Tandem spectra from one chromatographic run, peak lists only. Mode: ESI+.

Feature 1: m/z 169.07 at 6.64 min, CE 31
peakList <- data.frame(mz = c(107.14, 109.19, 123.10, 125.11, 136.92, 140.10, 141.09, 148.97, 150.10, 151.08, 152.05),
  intensity = c(7, 6, 17, 3, 29, 4, 47, 5, 15, 100, 7))

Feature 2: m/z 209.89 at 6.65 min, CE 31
peakList <- data.frame(mz = c(139.10, 163.11, 163.97, 167.10, 177.90),
  intensity = c(3, 4, 5, 3, 100))

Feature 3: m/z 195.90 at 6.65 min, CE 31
peakList <- data.frame(mz = c(163.97),
  intensity = c(100))

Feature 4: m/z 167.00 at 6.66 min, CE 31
peakList <- data.frame(mz = c(107.09, 120.06, 121.11, 123.04, 125.09, 132.96, 134.06, 134.97, 136.02, 138.20, 139.20, 148.34, 149.08, 150.08, 153.00),
  intensity = c(6, 32, 21, 8, 4, 4, 16, 100, 3, 7, 14, 6, 36, 3, 3))

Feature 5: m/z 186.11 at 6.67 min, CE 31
peakList <- data.frame(mz = c(95.09, 104.15, 110.10, 120.07, 123.15, 139.08, 141.05, 142.96, 149.11, 151.22, 153.00, 154.04, 157.04, 158.12, 167.06, 168.18, 169.02, 170.08),
  intensity = c(8, 11, 57, 11, 12, 20, 8, 18, 8, 8, 7, 14, 19, 8, 73, 38, 68, 100))

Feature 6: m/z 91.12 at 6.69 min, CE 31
peakList <- data.frame(mz = c(61.16, 63.04, 72.08, 73.10, 74.20, 79.06),
  intensity = c(7, 9, 8, 100, 3, 8))

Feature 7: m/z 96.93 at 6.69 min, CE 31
peakList <- data.frame(mz = c(55.05, 69.14, 79.10, 97.12),
  intensity = c(4, 8, 100, 5))

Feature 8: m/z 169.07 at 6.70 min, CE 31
peakList <- data.frame(mz = c(107.07, 109.04, 122.51, 123.12, 136.99, 140.09, 141.12, 149.06, 150.20, 151.08, 152.12),
  intensity = c(8, 5, 3, 20, 19, 3, 51, 5, 17, 100, 7))

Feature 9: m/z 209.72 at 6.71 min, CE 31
peakList <- data.frame(mz = c(139.08, 163.09, 164.01, 167.05, 177.90),
  intensity = c(4, 5, 6, 4, 100))

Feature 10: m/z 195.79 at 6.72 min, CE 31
peakList <- data.frame(mz = c(163.95),
  intensity = c(100))

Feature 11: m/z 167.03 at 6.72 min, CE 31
peakList <- data.frame(mz = c(105.08, 107.10, 120.09, 121.16, 123.17, 124.15, 125.16, 133.03, 134.02, 134.94, 138.07, 139.16, 148.23, 149.05, 150.08, 153.01),
  intensity = c(5, 9, 46, 29, 10, 4, 7, 4, 9, 100, 7, 23, 11, 60, 4, 4))

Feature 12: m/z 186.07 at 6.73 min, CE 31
peakList <- data.frame(mz = c(77.13, 95.02, 104.12, 110.09, 120.08, 123.15, 139.15, 140.06, 142.91, 149.13, 151.16, 152.97, 154.00, 157.08, 167.08, 168.27, 169.03, 170.03),
  intensity = c(7, 9, 9, 44, 16, 11, 12, 6, 21, 7, 7, 7, 7, 14, 71, 22, 51, 100))

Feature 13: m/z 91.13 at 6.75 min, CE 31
peakList <- data.frame(mz = c(72.54, 73.16, 75.11, 79.41, 91.13),
  intensity = c(12, 100, 3, 3, 3))

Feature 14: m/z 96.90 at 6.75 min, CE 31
peakList <- data.frame(mz = c(55.11, 68.99, 79.10),
  intensity = c(8, 7, 100))

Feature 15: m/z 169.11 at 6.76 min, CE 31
peakList <- data.frame(mz = c(107.08, 109.09, 123.16, 137.11, 140.26, 141.12, 149.01, 150.33, 151.11, 152.08),
  intensity = c(8, 6, 18, 10, 5, 49, 3, 18, 100, 7))

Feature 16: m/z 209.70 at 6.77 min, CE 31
peakList <- data.frame(mz = c(139.19, 162.98, 164.03, 167.09, 177.89),
  intensity = c(5, 8, 6, 4, 100))

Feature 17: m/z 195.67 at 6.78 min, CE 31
peakList <- data.frame(mz = c(163.24, 163.94, 177.07),
  intensity = c(9, 100, 4))

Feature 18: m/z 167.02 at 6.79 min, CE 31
peakList <- data.frame(mz = c(105.14, 107.18, 109.12, 120.09, 121.12, 122.03, 123.12, 125.04, 132.08, 133.98, 134.94, 136.05, 138.08, 139.16, 148.09, 149.05, 150.06, 153.02),
  intensity = c(8, 12, 7, 82, 47, 5, 20, 15, 5, 13, 91, 5, 13, 34, 12, 100, 5, 6))

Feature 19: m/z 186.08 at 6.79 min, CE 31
peakList <- data.frame(mz = c(77.14, 95.06, 104.14, 110.06, 111.12, 120.08, 123.11, 139.10, 140.14, 143.01, 149.10, 151.11, 153.06, 157.20, 167.09, 168.20, 169.08, 170.07),
  intensity = c(7, 10, 11, 49, 7, 13, 15, 19, 7, 17, 9, 8, 6, 15, 84, 32, 74, 100))

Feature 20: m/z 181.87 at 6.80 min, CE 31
peakList <- data.frame(mz = c(133.15, 134.14, 135.11, 136.20, 149.01, 150.07, 162.07, 163.17, 164.06),
  intensity = c(48, 100, 39, 6, 80, 8, 4, 13, 11))

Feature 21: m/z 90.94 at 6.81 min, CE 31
peakList <- data.frame(mz = c(59.22, 61.36, 62.14, 62.97, 72.14, 73.14),
  intensity = c(6, 12, 4, 6, 27, 100))

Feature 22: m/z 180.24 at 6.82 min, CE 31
peakList <- data.frame(mz = c(132.13, 133.16, 134.15, 135.08, 147.99, 151.05, 152.02, 153.01, 161.12, 162.07, 163.08),
  intensity = c(4, 66, 100, 23, 5, 12, 14, 5, 9, 24, 68))

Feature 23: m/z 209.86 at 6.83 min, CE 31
peakList <- data.frame(mz = c(139.06, 163.04, 164.03, 167.11, 177.94),
  intensity = c(5, 5, 7, 3, 100))

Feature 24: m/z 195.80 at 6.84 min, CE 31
peakList <- data.frame(mz = c(163.90, 177.10, 178.03),
  intensity = c(100, 4, 5))

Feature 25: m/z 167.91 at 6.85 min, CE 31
peakList <- data.frame(mz = c(105.13, 107.18, 121.17, 122.18, 123.17, 124.06, 125.20, 135.02, 136.13, 139.13, 140.12, 149.28, 150.03, 151.10),
  intensity = c(4, 9, 25, 9, 9, 3, 8, 19, 4, 19, 15, 55, 100, 14))

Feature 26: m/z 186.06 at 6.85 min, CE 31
peakList <- data.frame(mz = c(77.08, 95.08, 104.15, 110.07, 111.19, 120.06, 123.09, 139.16, 140.09, 142.88, 149.19, 151.19, 153.01, 157.24, 167.08, 168.22, 169.04, 170.09),
  intensity = c(7, 11, 10, 42, 6, 14, 11, 16, 6, 22, 7, 9, 8, 14, 75, 34, 69, 100))

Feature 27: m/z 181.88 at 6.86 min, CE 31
peakList <- data.frame(mz = c(133.10, 134.10, 135.07, 136.15, 149.02, 150.03, 153.04, 162.01, 163.09, 163.96),
  intensity = c(48, 100, 46, 6, 48, 5, 3, 3, 14, 21))

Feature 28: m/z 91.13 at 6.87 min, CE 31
peakList <- data.frame(mz = c(58.97, 62.07, 72.32, 73.17, 74.19),
  intensity = c(4, 5, 12, 100, 5))

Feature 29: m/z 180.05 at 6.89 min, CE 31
peakList <- data.frame(mz = c(105.11, 123.16, 132.37, 133.09, 134.11, 135.08, 146.27, 146.97, 148.10, 149.00, 150.09, 150.98, 152.09, 161.04, 162.02, 163.08, 165.14),
  intensity = c(5, 6, 13, 100, 63, 15, 4, 27, 9, 3, 10, 98, 23, 21, 55, 78, 4))

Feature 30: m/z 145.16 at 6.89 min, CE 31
peakList <- data.frame(mz = c(85.14, 98.11, 99.05, 102.05, 103.10, 126.25, 127.07),
  intensity = c(34, 3, 27, 11, 4, 7, 100))

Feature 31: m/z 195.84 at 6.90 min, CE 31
peakList <- data.frame(mz = c(149.05, 152.09, 163.18, 163.94, 167.09, 177.22, 178.04, 179.05),
  intensity = c(3, 3, 13, 100, 5, 9, 12, 5))

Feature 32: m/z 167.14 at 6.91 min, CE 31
peakList <- data.frame(mz = c(81.11, 105.07, 107.04, 109.11, 111.15, 120.08, 121.09, 123.17, 124.12, 125.20, 134.97, 136.15, 138.18, 139.08, 140.11, 148.21, 149.07, 150.12),
  intensity = c(5, 9, 13, 6, 6, 77, 62, 22, 6, 16, 29, 6, 22, 38, 6, 13, 100, 26))

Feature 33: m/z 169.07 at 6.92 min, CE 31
peakList <- data.frame(mz = c(107.15, 109.19, 123.13, 137.02, 140.32, 141.11, 150.26, 151.06, 152.14),
  intensity = c(9, 5, 18, 4, 6, 57, 16, 100, 7))

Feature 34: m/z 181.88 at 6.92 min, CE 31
peakList <- data.frame(mz = c(133.09, 134.13, 135.12, 136.13, 148.99, 150.08, 154.09, 162.06, 163.08, 163.97),
  intensity = c(53, 100, 46, 6, 26, 4, 3, 4, 11, 31))

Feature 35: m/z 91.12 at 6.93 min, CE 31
peakList <- data.frame(mz = c(72.21, 73.18, 91.09),
  intensity = c(5, 100, 4))

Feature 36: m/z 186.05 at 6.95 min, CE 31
peakList <- data.frame(mz = c(77.09, 95.10, 104.16, 110.15, 111.18, 120.00, 123.11, 138.22, 139.16, 140.12, 142.95, 151.21, 153.01, 157.10, 167.07, 168.25, 169.13, 170.03),
  intensity = c(6, 11, 9, 38, 6, 15, 11, 5, 17, 5, 22, 7, 7, 14, 64, 36, 52, 100))

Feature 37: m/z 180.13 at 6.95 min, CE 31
peakList <- data.frame(mz = c(105.09, 123.16, 132.37, 133.14, 134.14, 135.17, 137.14, 145.20, 146.86, 148.01, 149.87, 150.99, 152.11, 153.15, 161.29, 162.05, 163.05),
  intensity = c(5, 5, 10, 90, 88, 28, 4, 4, 14, 8, 5, 76, 20, 3, 23, 47, 100))

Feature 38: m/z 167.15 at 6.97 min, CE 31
peakList <- data.frame(mz = c(105.11, 107.12, 109.14, 111.18, 120.09, 121.11, 122.15, 123.05, 124.12, 125.13, 131.10, 134.98, 138.10, 139.12, 140.15, 148.17, 149.07, 150.14),
  intensity = c(11, 15, 9, 8, 86, 64, 5, 19, 5, 16, 5, 14, 18, 48, 5, 18, 100, 22))

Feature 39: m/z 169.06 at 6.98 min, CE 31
peakList <- data.frame(mz = c(107.11, 109.20, 122.28, 123.16, 140.22, 141.13, 150.32, 151.10, 152.19),
  intensity = c(7, 5, 3, 18, 8, 62, 21, 100, 6))

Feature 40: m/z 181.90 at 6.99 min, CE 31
peakList <- data.frame(mz = c(133.17, 134.14, 135.11, 136.18, 148.99, 153.98, 161.99, 163.19, 163.96),
  intensity = c(48, 100, 41, 6, 11, 3, 4, 16, 41))

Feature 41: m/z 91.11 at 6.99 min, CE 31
peakList <- data.frame(mz = c(73.11),
  intensity = c(100))

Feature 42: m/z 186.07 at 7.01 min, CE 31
peakList <- data.frame(mz = c(77.07, 95.13, 104.14, 110.09, 111.18, 120.06, 123.20, 125.00, 138.09, 139.10, 142.98, 149.18, 151.11, 157.09, 167.07, 168.30, 169.07, 170.00),
  intensity = c(7, 10, 12, 43, 6, 12, 12, 5, 4, 19, 22, 6, 6, 13, 75, 28, 58, 100))

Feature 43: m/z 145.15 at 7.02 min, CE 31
peakList <- data.frame(mz = c(85.11, 98.24, 99.16, 101.97, 103.19, 126.26, 127.04),
  intensity = c(33, 4, 27, 17, 5, 6, 100))

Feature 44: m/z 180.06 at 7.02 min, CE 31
peakList <- data.frame(mz = c(105.07, 120.08, 123.08, 132.19, 133.10, 134.10, 135.13, 137.07, 145.18, 146.13, 147.05, 147.98, 150.08, 150.98, 152.02, 160.98, 162.00, 163.07),
  intensity = c(6, 3, 5, 11, 90, 91, 29, 3, 4, 3, 10, 5, 7, 76, 22, 23, 83, 100))

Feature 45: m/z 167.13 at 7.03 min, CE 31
peakList <- data.frame(mz = c(81.16, 95.23, 105.06, 107.20, 109.21, 111.08, 120.08, 121.17, 122.25, 123.09, 124.21, 125.17, 138.16, 139.15, 140.15, 147.94, 149.03, 150.09),
  intensity = c(4, 5, 11, 17, 7, 6, 95, 67, 5, 26, 7, 15, 16, 49, 5, 12, 100, 16))

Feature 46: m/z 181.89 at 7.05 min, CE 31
peakList <- data.frame(mz = c(133.09, 134.12, 135.12, 136.13, 149.02, 153.17, 154.19, 162.02, 163.29, 163.97),
  intensity = c(49, 100, 46, 6, 5, 3, 4, 4, 22, 62))

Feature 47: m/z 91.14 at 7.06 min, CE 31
peakList <- data.frame(mz = c(72.54, 73.18),
  intensity = c(6, 100))

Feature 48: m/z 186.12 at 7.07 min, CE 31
peakList <- data.frame(mz = c(77.06, 95.10, 104.15, 110.09, 120.07, 123.12, 139.10, 140.16, 142.43, 143.11, 145.95, 149.14, 151.15, 157.11, 167.07, 168.29, 169.08, 169.99),
  intensity = c(6, 10, 10, 31, 10, 12, 13, 7, 5, 16, 5, 5, 8, 11, 50, 32, 56, 100))

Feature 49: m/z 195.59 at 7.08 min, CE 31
peakList <- data.frame(mz = c(89.13, 133.04, 137.13, 139.19, 149.00, 150.06, 151.04, 151.94, 153.09, 154.18, 163.03, 164.05, 167.10, 168.13, 177.04, 178.09, 179.13, 180.16),
  intensity = c(12, 20, 14, 12, 38, 15, 32, 54, 10, 13, 67, 25, 40, 12, 96, 100, 16, 16))

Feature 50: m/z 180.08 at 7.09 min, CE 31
peakList <- data.frame(mz = c(105.16, 132.10, 133.10, 134.10, 135.11, 137.03, 145.08, 147.01, 147.93, 150.95, 152.09, 161.09, 162.02, 163.08),
  intensity = c(6, 6, 76, 72, 22, 4, 4, 6, 4, 73, 19, 21, 73, 100))

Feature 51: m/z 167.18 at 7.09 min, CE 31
peakList <- data.frame(mz = c(93.19, 97.24, 104.95, 107.18, 109.18, 119.47, 120.14, 121.09, 122.08, 123.15, 124.18, 125.12, 138.13, 139.08, 140.20, 148.05, 149.05, 150.15),
  intensity = c(4, 4, 11, 15, 6, 4, 55, 57, 6, 19, 5, 14, 13, 40, 8, 8, 100, 22))

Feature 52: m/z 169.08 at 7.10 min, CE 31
peakList <- data.frame(mz = c(107.09, 109.07, 123.12, 125.20, 140.14, 141.12, 150.31, 151.09, 152.09),
  intensity = c(9, 9, 16, 4, 6, 55, 23, 100, 7))

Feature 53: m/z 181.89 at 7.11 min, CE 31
peakList <- data.frame(mz = c(123.19, 133.10, 134.15, 135.10, 136.12, 148.97, 163.27, 163.95),
  intensity = c(3, 46, 100, 41, 6, 3, 24, 64))

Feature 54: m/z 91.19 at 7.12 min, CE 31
peakList <- data.frame(mz = c(73.13),
  intensity = c(100))

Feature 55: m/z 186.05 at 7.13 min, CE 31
peakList <- data.frame(mz = c(77.15, 95.12, 104.14, 110.16, 111.19, 120.11, 123.10, 138.24, 139.15, 140.15, 142.95, 149.10, 151.13, 157.12, 167.11, 168.22, 169.07, 170.05),
  intensity = c(5, 10, 10, 29, 5, 12, 9, 5, 15, 4, 19, 5, 5, 10, 53, 19, 42, 100))

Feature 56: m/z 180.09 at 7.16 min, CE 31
peakList <- data.frame(mz = c(105.13, 123.26, 132.18, 133.08, 134.11, 135.09, 137.11, 145.11, 147.00, 148.93, 150.96, 152.08, 160.99, 161.98, 163.08, 165.05),
  intensity = c(6, 4, 9, 69, 71, 19, 3, 3, 4, 4, 54, 11, 18, 68, 100, 3))

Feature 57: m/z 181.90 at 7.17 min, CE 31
peakList <- data.frame(mz = c(133.15, 134.13, 135.11, 136.09, 154.08, 162.08, 163.28, 163.96),
  intensity = c(52, 100, 41, 5, 3, 4, 24, 71))

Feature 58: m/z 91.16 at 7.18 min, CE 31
peakList <- data.frame(mz = c(73.08),
  intensity = c(100))

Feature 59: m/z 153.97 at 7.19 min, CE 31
peakList <- data.frame(mz = c(93.21, 95.10, 107.07, 109.16, 121.04, 125.03, 135.09, 135.94),
  intensity = c(5, 6, 8, 8, 4, 8, 31, 100))

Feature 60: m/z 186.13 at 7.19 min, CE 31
peakList <- data.frame(mz = c(77.08, 95.10, 104.11, 110.07, 111.13, 120.16, 123.18, 138.17, 139.07, 142.94, 145.94, 149.13, 151.23, 157.07, 167.08, 168.22, 169.05, 170.07),
  intensity = c(5, 9, 9, 22, 3, 12, 9, 3, 11, 19, 4, 4, 4, 9, 38, 18, 39, 100))

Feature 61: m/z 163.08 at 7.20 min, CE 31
peakList <- data.frame(mz = c(89.15, 101.02, 107.07, 117.03, 118.97, 121.12, 131.95, 133.85, 135.05, 136.08, 144.02, 145.02, 145.95, 147.13),
  intensity = c(29, 8, 100, 10, 8, 4, 7, 4, 7, 5, 12, 19, 43, 6))

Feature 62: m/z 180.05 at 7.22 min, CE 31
peakList <- data.frame(mz = c(105.10, 123.17, 132.29, 133.08, 134.15, 135.13, 146.98, 149.04, 150.94, 152.05, 161.16, 161.99, 163.07, 165.03),
  intensity = c(5, 4, 10, 56, 54, 15, 5, 3, 56, 11, 24, 66, 100, 3))

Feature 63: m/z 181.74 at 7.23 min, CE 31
peakList <- data.frame(mz = c(133.14, 134.14, 135.12, 136.08, 153.04, 162.07, 163.21, 163.98),
  intensity = c(48, 100, 41, 5, 3, 4, 19, 41))

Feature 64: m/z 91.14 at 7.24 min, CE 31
peakList <- data.frame(mz = c(73.06),
  intensity = c(100))

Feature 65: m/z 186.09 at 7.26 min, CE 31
peakList <- data.frame(mz = c(77.05, 95.09, 104.11, 110.07, 111.16, 120.13, 123.23, 139.09, 140.13, 142.94, 146.06, 149.15, 151.15, 157.07, 167.06, 168.18, 169.13, 170.01),
  intensity = c(7, 10, 11, 31, 4, 12, 10, 15, 4, 20, 4, 4, 5, 10, 52, 20, 49, 100))

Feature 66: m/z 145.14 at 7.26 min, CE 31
peakList <- data.frame(mz = c(85.14, 86.19, 98.20, 99.11, 101.98, 103.10, 117.12, 126.24, 127.04),
  intensity = c(46, 3, 6, 24, 20, 6, 3, 11, 100))

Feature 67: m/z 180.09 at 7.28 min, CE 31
peakList <- data.frame(mz = c(105.07, 123.14, 132.31, 133.12, 134.13, 135.07, 150.95, 152.07, 161.00, 161.98, 163.04),
  intensity = c(4, 4, 8, 59, 67, 15, 44, 10, 20, 60, 100))

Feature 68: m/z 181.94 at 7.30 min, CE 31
peakList <- data.frame(mz = c(133.12, 134.12, 135.14, 136.12, 163.26, 163.94),
  intensity = c(43, 100, 39, 6, 15, 79))

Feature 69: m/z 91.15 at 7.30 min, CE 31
peakList <- data.frame(mz = c(73.05),
  intensity = c(100))

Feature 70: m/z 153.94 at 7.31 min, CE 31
peakList <- data.frame(mz = c(93.16, 95.18, 107.07, 109.14, 121.14, 125.07, 135.17, 135.96),
  intensity = c(4, 7, 9, 9, 4, 8, 37, 100))

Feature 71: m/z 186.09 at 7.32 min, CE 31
peakList <- data.frame(mz = c(77.14, 95.12, 104.12, 110.08, 111.07, 120.07, 123.13, 139.13, 140.28, 142.93, 146.03, 149.07, 151.18, 157.08, 167.05, 168.20, 169.14, 170.01),
  intensity = c(6, 10, 11, 28, 4, 14, 8, 13, 5, 19, 4, 5, 6, 9, 47, 20, 49, 100))

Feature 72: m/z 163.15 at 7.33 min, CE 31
peakList <- data.frame(mz = c(89.13, 101.10, 105.07, 107.07, 117.07, 119.11, 121.13, 132.00, 134.02, 135.08, 135.94, 144.03, 145.10, 145.95, 147.07),
  intensity = c(28, 8, 5, 100, 12, 8, 3, 4, 4, 6, 9, 4, 21, 77, 6))

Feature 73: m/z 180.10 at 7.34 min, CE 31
peakList <- data.frame(mz = c(105.10, 121.13, 123.14, 132.11, 133.09, 134.12, 135.13, 144.98, 147.09, 150.97, 152.11, 161.09, 161.98, 163.16, 165.08),
  intensity = c(4, 3, 4, 7, 75, 91, 26, 3, 3, 39, 15, 18, 75, 100, 5))

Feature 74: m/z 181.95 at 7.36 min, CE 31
peakList <- data.frame(mz = c(133.16, 134.13, 135.13, 136.16, 154.09, 162.01, 163.33, 163.95, 165.07),
  intensity = c(50, 100, 46, 6, 3, 3, 23, 72, 4))

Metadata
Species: Rattus norvegicus
Acquired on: Thermo Q Exactive Orbitrap
Run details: material: brain tissue; method: positive mode, reversed phase C18-PFP; chromatography: Reversed phase; ACE Excel 2 C18-PFP (100 x 2.1mm, 2um)
Dataset: Cocaine administration and withdrawal
